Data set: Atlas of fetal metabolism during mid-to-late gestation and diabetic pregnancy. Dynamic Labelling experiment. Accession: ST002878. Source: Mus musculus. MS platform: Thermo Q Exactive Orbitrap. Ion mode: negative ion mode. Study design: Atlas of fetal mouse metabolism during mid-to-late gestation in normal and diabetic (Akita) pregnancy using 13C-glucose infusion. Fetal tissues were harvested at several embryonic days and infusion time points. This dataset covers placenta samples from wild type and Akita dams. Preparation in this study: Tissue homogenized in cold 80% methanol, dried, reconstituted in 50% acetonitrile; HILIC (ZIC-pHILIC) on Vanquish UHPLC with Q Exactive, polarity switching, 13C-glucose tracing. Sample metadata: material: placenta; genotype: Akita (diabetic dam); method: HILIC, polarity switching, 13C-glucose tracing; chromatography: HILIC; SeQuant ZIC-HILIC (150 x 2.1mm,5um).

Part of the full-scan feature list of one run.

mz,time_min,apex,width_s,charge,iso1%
149.0592,20.29,1.3e4,108,-,-
518.8163,20.34,1.4e4,97,-,-
199.1326,20.34,1.3e4,75,-,-
548.8276,20.45,1.4e4,42,-,-
156.1015,20.45,1.2e4,29,-,-
214.9254,20.50,3.0e4,334,-,-
389.8898,20.50,2.0e4,248,-,-
99.0073,20.50,1.4e4,26,-,-
232.9359,20.56,1.4e5,393,-,-
173.9685,20.56,2.3e4,350,-,-
276.9429,20.56,1.4e4,78,-,-
394.8582,20.56,1.3e4,29,-,-
297.2424,20.56,1.3e4,39,-,-
366.8497,20.61,1.8e4,186,-,-
198.9654,20.61,1.5e4,284,-,-
96.0440,20.67,1.7e4,62,-,-
124.9899,20.67,1.6e4,503,-,-
146.0538,20.67,1.5e4,55,-,-
192.0218,20.72,1.8e4,265,-,-
233.9355,20.72,1.6e4,317,-,-
221.1536,20.72,1.3e4,13,-,-
139.0056,20.77,1.5e5,393,-,-
296.8740,20.77,3.3e4,450,-,-
467.8666,20.77,1.4e4,42,-,-
107.0365,20.77,1.4e4,36,-,-
562.8544,20.83,3.8e4,88,-,-
430.8583,20.83,3.5e4,98,-,-
526.8463,20.83,3.4e4,261,-,-
630.7761,20.83,2.8e4,314,-,-
552.7997,20.83,2.7e4,317,-,-
273.8821,20.83,1.3e4,42,-,-
486.8742,20.88,4.3e4,101,-,-
246.0984,20.88,1.4e4,36,-,-
255.0990,20.88,1.4e4,65,-,-
139.0610,20.88,1.2e4,36,-,-
448.8693,20.94,5.2e4,271,-,-
251.9462,20.94,4.4e4,396,-,-
566.8383,20.94,4.3e4,310,-,-
252.9435,20.94,3.2e4,386,-,-
662.8264,20.94,1.8e4,311,-,-
196.0613,20.94,1.6e4,245,-,-
269.2112,20.94,1.5e4,58,-,-
108.0382,20.94,1.4e4,36,-,-
240.0877,20.94,1.4e4,81,-,-
412.8610,20.94,1.3e4,72,-,-
157.0604,20.94,1.2e4,42,-,-
408.8971,20.99,1.5e5,238,1,15
466.8670,20.99,4.6e4,101,-,-
432.8969,20.99,2.6e4,311,-,-
330.8585,20.99,2.5e4,314,-,-
352.8404,20.99,1.9e4,420,-,-
186.0659,20.99,1.4e4,32,-,-
121.0029,20.99,1.3e4,32,-,-
199.1326,20.99,1.2e4,29,-,-
310.9134,21.04,6.5e4,387,-,-
162.9561,21.04,4.9e4,271,-,-
510.8738,21.04,2.9e4,298,-,-
96.9958,21.04,2.4e4,353,-,-
71.0124,21.04,1.4e4,20,-,-
232.9482,21.10,3.7e4,271,-,-
270.8924,21.10,2.0e4,353,-,-
158.0709,21.10,1.8e4,318,-,-
257.9238,21.10,1.6e4,68,-,-
204.0513,21.10,1.5e4,58,-,-
199.0964,21.10,1.5e4,784,-,-
241.0832,21.10,1.5e4,78,-,-
112.0137,21.10,1.4e4,49,-,-
137.0705,21.10,1.4e4,36,-,-
231.0873,21.10,1.4e4,26,-,-
126.0375,21.10,1.3e4,43,-,-
197.9566,21.10,1.3e4,26,-,-
176.0645,21.10,1.3e4,29,-,-
94.9822,21.15,2.4e4,78,-,-
274.8909,21.15,2.2e4,261,-,-
644.8157,21.15,2.2e4,271,-,-
94.9947,21.15,1.6e4,78,-,-
388.8904,21.21,1.1e5,248,-,-
292.9154,21.21,4.9e4,274,-,-
411.0881,21.21,4.5e4,255,-,-
136.9477,21.21,3.6e4,373,-,-
488.8612,21.21,3.5e4,264,-,-
156.9552,21.21,2.2e4,59,-,-
470.8513,21.21,2.0e4,294,-,-
447.9945,21.21,1.6e4,160,-,-
291.0826,21.21,1.4e4,33,-,-
330.9203,21.26,6.3e4,321,-,-
370.8506,21.26,1.9e4,477,-,-
215.0920,21.26,1.9e4,373,-,-
366.8496,21.26,1.5e4,30,-,-
492.8614,21.26,1.3e4,23,-,-
352.8818,21.32,3.3e4,241,-,-
392.8743,21.32,2.0e4,275,-,-
230.1035,21.32,2.0e4,140,-,-
125.0593,21.32,1.4e4,49,-,-
196.9020,21.32,1.2e4,13,-,-
329.9233,21.37,8.6e4,367,-,-
186.1122,21.37,1.5e4,91,-,-
370.8920,21.42,3.8e4,238,-,-
288.0693,21.42,1.8e4,192,-,-
276.9255,21.42,1.5e4,229,-,-
